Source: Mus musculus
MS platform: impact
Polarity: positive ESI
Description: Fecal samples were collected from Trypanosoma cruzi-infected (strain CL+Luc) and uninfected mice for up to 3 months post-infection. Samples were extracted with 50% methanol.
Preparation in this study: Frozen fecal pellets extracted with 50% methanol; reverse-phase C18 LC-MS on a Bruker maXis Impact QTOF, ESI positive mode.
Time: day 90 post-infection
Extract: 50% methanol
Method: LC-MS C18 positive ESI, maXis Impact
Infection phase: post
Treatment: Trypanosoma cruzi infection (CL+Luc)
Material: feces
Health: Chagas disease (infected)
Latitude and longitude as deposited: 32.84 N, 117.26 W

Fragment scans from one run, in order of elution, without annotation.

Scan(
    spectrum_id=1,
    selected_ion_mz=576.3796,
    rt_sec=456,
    moz=[573.366,547.362,541.358,540.859,540.356,491.283,433.241,375.200,313.198,233.179,175.136,157.126,131.075,117.095,115.078,108.093,99.086,87.050],
    rel_int=[22,32,23,69,100,25,17,18,20,19,53,27,54,46,14,13,23,30]
)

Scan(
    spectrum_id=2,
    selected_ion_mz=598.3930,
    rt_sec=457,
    moz=[595.289,593.350,569.879,569.374,535.308,477.270,462.271,429.281,419.225,389.254,361.185,313.200,233.178,175.136,157.126,131.074,117.095,103.042],
    rel_int=[34,43,44,80,50,31,35,29,63,32,33,48,36,82,33,39,100,54]
)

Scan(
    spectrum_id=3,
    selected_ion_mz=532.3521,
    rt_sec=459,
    moz=[505.341,497.835,497.335,496.834,496.331,467.319,461.277,403.232,389.246,327.184,255.165,131.074,103.079],
    rel_int=[6,3,18,45,100,5,4,4,4,4,3,22,4]
)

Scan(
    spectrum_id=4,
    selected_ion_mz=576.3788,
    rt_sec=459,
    moz=[573.368,549.323,547.865,547.370,540.862,491.285,433.240,375.198,313.202,233.175,217.198,175.137,157.125,117.094,115.080,103.043,99.086,87.051],
    rel_int=[22,61,38,45,20,35,52,70,21,22,27,58,30,100,37,50,29,21]
)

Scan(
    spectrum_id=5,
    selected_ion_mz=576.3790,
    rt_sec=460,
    moz=[549.324,547.878,547.364,540.357,492.293,491.282,433.243,375.201,317.158,313.202,255.160,233.179,217.200,175.135,157.107,117.094,103.043,87.048],
    rel_int=[52,46,100,36,28,42,73,54,52,27,34,25,29,47,27,94,49,31]
)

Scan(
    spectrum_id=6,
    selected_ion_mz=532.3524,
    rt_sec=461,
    moz=[505.340,501.309,498.336,497.832,497.333,496.833,496.329,443.268,175.138,131.073,117.095],
    rel_int=[5,4,4,5,14,67,100,4,5,16,9]
)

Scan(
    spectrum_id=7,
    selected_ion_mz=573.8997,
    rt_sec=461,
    moz=[570.379,547.862,547.367,491.284,433.238,429.285,389.249,375.200,357.197,235.205,233.178,175.137,117.095,108.090,103.042,99.084,81.035],
    rel_int=[30,43,33,45,49,27,40,83,35,25,65,50,100,27,59,29,32]
)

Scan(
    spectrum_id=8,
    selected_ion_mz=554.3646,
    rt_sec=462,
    moz=[551.352,526.865,526.357,525.851,525.351,518.345,505.302,447.254,389.254,389.213,331.178,175.137,131.077,118.097,117.095,117.059,87.049,84.087],
    rel_int=[25,27,24,88,100,72,50,26,27,53,40,62,68,27,87,42,24,24]
)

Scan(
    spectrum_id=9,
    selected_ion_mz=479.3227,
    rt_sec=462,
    moz=[396.263,395.257,327.198,187.039,165.095],
    rel_int=[30,100,51,67,86]
)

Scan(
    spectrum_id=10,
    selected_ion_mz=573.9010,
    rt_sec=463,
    moz=[570.386,547.865,547.364,447.302,433.237,375.195,177.114,175.135,163.151,133.090,131.073,117.096,99.085,89.063],
    rel_int=[30,33,43,33,63,36,33,38,28,100,30,32,51,50]
)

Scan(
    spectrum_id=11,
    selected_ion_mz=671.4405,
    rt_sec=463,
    moz=[669.440,669.392,668.404,636.922,636.425,635.923,635.415,247.157,233.176,189.119,175.136,133.089,131.074,117.094,103.078],
    rel_int=[8,8,10,8,19,55,61,16,9,20,8,10,100,12,9]
)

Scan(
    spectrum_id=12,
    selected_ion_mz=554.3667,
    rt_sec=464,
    moz=[551.357,525.861,525.351,505.303,447.255,389.219,371.219,331.176,313.198,273.132,255.162,175.136,157.124,131.073,117.095,117.058,108.091,89.063],
    rel_int=[16,64,100,19,45,45,16,27,21,18,24,32,19,22,55,31,26,16]
)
